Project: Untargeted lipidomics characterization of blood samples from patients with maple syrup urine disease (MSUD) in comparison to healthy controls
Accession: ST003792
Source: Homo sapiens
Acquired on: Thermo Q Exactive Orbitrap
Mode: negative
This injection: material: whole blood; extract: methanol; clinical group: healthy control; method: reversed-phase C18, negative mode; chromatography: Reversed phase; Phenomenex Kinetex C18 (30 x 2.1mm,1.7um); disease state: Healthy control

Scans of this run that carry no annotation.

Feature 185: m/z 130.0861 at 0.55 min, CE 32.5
<peaks>
65.0129 | 1%
65.9319 | 1%
88.0386 | 1%
130.0860 | 100%
</peaks>

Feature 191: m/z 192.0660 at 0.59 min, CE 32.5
<peaks>
116.9389 | 2%
132.0443 | 5%
136.0753 | 3%
164.0705 | 3%
186.0594 | 3%
192.0658 | 100%
</peaks>

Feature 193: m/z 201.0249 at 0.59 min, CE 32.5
<peaks>
59.0123 | 100%
157.0344 | 8%
159.0143 | 4%
201.0247 | 22%
</peaks>

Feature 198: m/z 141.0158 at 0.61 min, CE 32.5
<peaks>
59.0123 | 100%
</peaks>

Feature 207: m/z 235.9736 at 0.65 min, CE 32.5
<peaks>
59.0123 | 100%
60.0156 | 4%
65.8965 | 2%
83.0237 | 2%
91.0289 | 4%
98.1372 | 2%
191.9829 | 10%
208.9496 | 5%
235.9726 | 4%
</peaks>

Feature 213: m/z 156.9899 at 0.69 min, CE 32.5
<peaks>
59.0123 | 100%
130.0398 | 3%
</peaks>

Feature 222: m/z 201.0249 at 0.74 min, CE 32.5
<peaks>
59.0123 | 100%
157.0345 | 8%
159.0140 | 3%
201.0248 | 22%
</peaks>

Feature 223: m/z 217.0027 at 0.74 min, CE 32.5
<peaks>
59.0123 | 100%
65.0131 | 4%
132.0555 | 5%
174.9914 | 35%
217.0030 | 31%
</peaks>

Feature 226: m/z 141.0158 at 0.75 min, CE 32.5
<peaks>
59.0123 | 100%
</peaks>

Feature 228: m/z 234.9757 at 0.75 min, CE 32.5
<peaks>
59.0123 | 100%
115.8808 | 2%
148.9382 | 3%
150.8503 | 3%
207.9517 | 7%
232.1372 | 3%
234.9732 | 3%
</peaks>

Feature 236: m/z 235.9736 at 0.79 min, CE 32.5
<peaks>
59.0123 | 100%
91.0285 | 3%
191.9833 | 6%
208.9496 | 5%
</peaks>

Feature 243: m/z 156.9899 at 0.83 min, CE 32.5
<peaks>
59.0123 | 100%
65.0127 | 2%
113.9251 | 4%
130.0396 | 6%
</peaks>

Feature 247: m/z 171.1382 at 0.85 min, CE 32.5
<peaks>
57.9792 | 2%
78.0874 | 2%
78.9575 | 3%
89.0227 | 7%
111.0804 | 4%
118.0948 | 2%
127.1116 | 3%
153.0907 | 6%
171.1380 | 100%
</peaks>

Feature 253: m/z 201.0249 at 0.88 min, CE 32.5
<peaks>
59.0123 | 100%
157.0347 | 9%
159.0141 | 2%
201.0247 | 23%
</peaks>

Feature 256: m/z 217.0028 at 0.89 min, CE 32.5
<peaks>
59.0123 | 100%
104.1170 | 4%
134.1473 | 4%
174.9917 | 42%
184.9695 | 4%
192.2212 | 4%
217.0026 | 27%
</peaks>

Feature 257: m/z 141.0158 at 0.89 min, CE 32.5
<peaks>
59.0123 | 100%
</peaks>

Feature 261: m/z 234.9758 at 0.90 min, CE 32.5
<peaks>
59.0123 | 100%
88.8684 | 2%
148.9377 | 5%
175.9623 | 2%
207.9523 | 4%
</peaks>

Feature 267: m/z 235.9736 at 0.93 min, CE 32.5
<peaks>
59.0123 | 100%
191.9831 | 8%
208.9496 | 3%
235.9735 | 2%
</peaks>

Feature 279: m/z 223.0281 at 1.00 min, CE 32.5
<peaks>
59.0123 | 31%
91.1286 | 3%
132.1563 | 3%
137.1617 | 3%
143.1470 | 3%
165.1030 | 3%
179.1490 | 3%
223.0280 | 100%
</peaks>

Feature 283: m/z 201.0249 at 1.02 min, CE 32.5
<peaks>
59.0123 | 100%
157.0343 | 7%
159.0138 | 4%
201.0249 | 20%
</peaks>

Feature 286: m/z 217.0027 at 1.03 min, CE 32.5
<peaks>
59.0123 | 100%
105.8563 | 4%
107.9962 | 3%
174.9915 | 38%
217.0025 | 29%
</peaks>

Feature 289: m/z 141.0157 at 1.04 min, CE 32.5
<peaks>
59.0123 | 100%
</peaks>

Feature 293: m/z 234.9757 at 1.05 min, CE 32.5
<peaks>
59.0123 | 100%
207.9519 | 10%
234.9743 | 2%
</peaks>

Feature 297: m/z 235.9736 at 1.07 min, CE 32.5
<peaks>
59.0123 | 100%
191.9835 | 7%
208.9496 | 5%
235.9728 | 3%
</peaks>

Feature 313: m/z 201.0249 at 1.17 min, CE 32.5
<peaks>
59.0123 | 100%
157.0346 | 10%
159.0139 | 3%
201.0247 | 22%
</peaks>

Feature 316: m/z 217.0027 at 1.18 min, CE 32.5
<peaks>
59.0123 | 100%
89.8754 | 3%
174.9914 | 30%
200.0752 | 3%
217.0025 | 26%
</peaks>

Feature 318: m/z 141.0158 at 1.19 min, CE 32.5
<peaks>
59.0123 | 100%
</peaks>

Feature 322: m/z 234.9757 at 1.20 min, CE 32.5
<peaks>
59.0123 | 100%
148.9381 | 2%
207.9516 | 5%
</peaks>

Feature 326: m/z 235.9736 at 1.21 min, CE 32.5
<peaks>
59.0123 | 100%
60.0157 | 3%
191.9832 | 8%
208.9506 | 5%
235.9747 | 3%
</peaks>

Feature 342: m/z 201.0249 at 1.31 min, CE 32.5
<peaks>
59.0123 | 100%
157.0346 | 8%
159.0141 | 3%
201.0248 | 24%
</peaks>

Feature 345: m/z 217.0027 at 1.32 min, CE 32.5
<peaks>
50.0767 | 3%
59.0123 | 100%
90.9698 | 3%
174.9913 | 44%
217.0023 | 27%
</peaks>

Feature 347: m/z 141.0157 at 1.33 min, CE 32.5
<peaks>
59.0123 | 100%
</peaks>

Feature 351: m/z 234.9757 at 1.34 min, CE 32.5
<peaks>
59.0123 | 100%
207.9513 | 5%
234.9772 | 2%
</peaks>

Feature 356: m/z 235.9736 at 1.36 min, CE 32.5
<peaks>
59.0123 | 100%
191.9827 | 7%
208.9504 | 4%
</peaks>

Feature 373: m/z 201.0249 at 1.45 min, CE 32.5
<peaks>
59.0123 | 100%
157.0345 | 8%
159.0143 | 3%
201.0248 | 21%
</peaks>

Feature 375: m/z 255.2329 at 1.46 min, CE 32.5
<peaks>
178.8579 | 1%
255.2328 | 100%
</peaks>

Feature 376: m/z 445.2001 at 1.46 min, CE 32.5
<peaks>
59.0123 | 100%
86.0452 | 3%
102.9894 | 3%
122.0332 | 3%
355.1679 | 30%
356.9038 | 3%
385.1791 | 9%
421.1037 | 3%
</peaks>

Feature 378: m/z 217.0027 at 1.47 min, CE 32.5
<peaks>
54.6395 | 2%
59.0123 | 100%
91.5662 | 3%
93.6108 | 3%
102.2746 | 3%
131.3664 | 3%
174.9914 | 40%
217.0031 | 25%
</peaks>

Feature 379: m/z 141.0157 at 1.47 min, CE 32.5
<peaks>
59.0123 | 100%
</peaks>

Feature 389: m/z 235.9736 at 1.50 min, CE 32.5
<peaks>
59.0123 | 100%
191.9831 | 6%
208.9501 | 3%
235.9732 | 3%
</peaks>

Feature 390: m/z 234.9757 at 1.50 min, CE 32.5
<peaks>
59.0123 | 100%
100.9311 | 2%
127.0554 | 2%
131.9720 | 2%
148.9379 | 4%
207.9519 | 6%
</peaks>

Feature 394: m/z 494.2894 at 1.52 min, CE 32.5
<peaks>
78.9337 | 3%
78.9572 | 8%
125.9657 | 4%
157.0866 | 5%
196.0368 | 16%
198.1702 | 4%
214.0490 | 5%
239.1023 | 4%
279.2329 | 10%
297.2437 | 100%
313.1779 | 4%
494.2868 | 13%
</peaks>

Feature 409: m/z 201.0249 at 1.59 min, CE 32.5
<peaks>
59.0123 | 100%
157.0345 | 9%
159.0142 | 4%
201.0247 | 23%
</peaks>

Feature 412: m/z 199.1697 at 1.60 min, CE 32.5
<peaks>
84.9290 | 1%
138.4115 | 1%
199.1697 | 100%
</peaks>

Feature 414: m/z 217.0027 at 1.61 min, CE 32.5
<peaks>
57.9965 | 2%
59.0123 | 100%
174.9917 | 36%
217.0022 | 25%
</peaks>

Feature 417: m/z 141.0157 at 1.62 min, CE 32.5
<peaks>
59.0123 | 100%
</peaks>

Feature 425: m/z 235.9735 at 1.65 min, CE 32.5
<peaks>
59.0123 | 100%
191.9834 | 9%
208.9494 | 4%
235.9738 | 3%
</peaks>

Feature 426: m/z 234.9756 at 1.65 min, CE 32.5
<peaks>
59.0123 | 100%
116.1082 | 2%
126.1343 | 2%
207.9512 | 4%
</peaks>

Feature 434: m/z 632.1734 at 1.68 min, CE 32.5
<peaks>
73.8987 | 13%
90.9256 | 14%
195.7875 | 17%
511.1581 | 56%
526.1807 | 24%
570.1718 | 29%
602.1647 | 100%
</peaks>

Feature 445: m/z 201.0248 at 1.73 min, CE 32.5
<peaks>
59.0123 | 100%
157.0345 | 8%
159.0139 | 3%
201.0246 | 22%
</peaks>

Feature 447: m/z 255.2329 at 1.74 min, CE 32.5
<peaks>
255.1914 | 1%
255.2328 | 100%
</peaks>

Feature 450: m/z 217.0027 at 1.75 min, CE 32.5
<peaks>
59.0123 | 100%
74.0193 | 2%
104.0459 | 3%
156.0440 | 3%
174.9915 | 38%
217.0021 | 27%
</peaks>

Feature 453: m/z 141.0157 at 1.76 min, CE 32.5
<peaks>
59.0123 | 100%
</peaks>

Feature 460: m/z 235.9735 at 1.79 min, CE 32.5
<peaks>
59.0123 | 100%
60.0155 | 2%
191.9824 | 10%
208.9498 | 3%
235.9733 | 3%
</peaks>

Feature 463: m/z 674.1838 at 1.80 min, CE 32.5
<peaks>
57.9590 | 4%
66.9086 | 6%
91.9303 | 4%
155.1019 | 6%
302.0841 | 6%
498.1523 | 6%
505.1021 | 6%
511.1589 | 44%
526.1812 | 17%
570.1671 | 26%
602.1619 | 100%
</peaks>

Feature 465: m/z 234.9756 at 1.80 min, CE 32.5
<peaks>
59.0123 | 100%
99.9586 | 2%
148.9378 | 5%
190.9848 | 2%
207.9510 | 10%
234.9770 | 2%
</peaks>

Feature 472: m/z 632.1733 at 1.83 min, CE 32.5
<peaks>
99.9223 | 17%
231.9392 | 23%
242.1631 | 24%
442.8895 | 19%
511.1620 | 66%
543.1739 | 24%
602.1657 | 100%
</peaks>

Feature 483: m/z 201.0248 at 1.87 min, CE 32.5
<peaks>
59.0123 | 100%
157.0345 | 8%
159.0138 | 4%
201.0247 | 20%
</peaks>

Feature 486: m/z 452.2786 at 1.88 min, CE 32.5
<peaks>
78.9575 | 34%
140.0106 | 32%
152.9944 | 6%
180.9592 | 3%
196.0373 | 45%
237.2219 | 100%
356.8388 | 3%
364.0828 | 3%
372.9614 | 4%
452.2775 | 53%
</peaks>

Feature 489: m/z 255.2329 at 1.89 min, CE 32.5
<peaks>
255.2328 | 100%
</peaks>

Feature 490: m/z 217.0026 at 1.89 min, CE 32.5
<peaks>
50.8996 | 2%
52.9503 | 3%
59.0123 | 100%
87.0333 | 2%
174.9915 | 39%
217.0027 | 30%
</peaks>

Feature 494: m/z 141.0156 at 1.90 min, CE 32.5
<peaks>
59.0123 | 100%
</peaks>

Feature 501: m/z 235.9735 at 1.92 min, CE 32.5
<peaks>
59.0123 | 100%
79.9380 | 2%
109.1367 | 2%
132.0473 | 2%
175.9537 | 2%
191.9838 | 7%
208.9496 | 3%
</peaks>
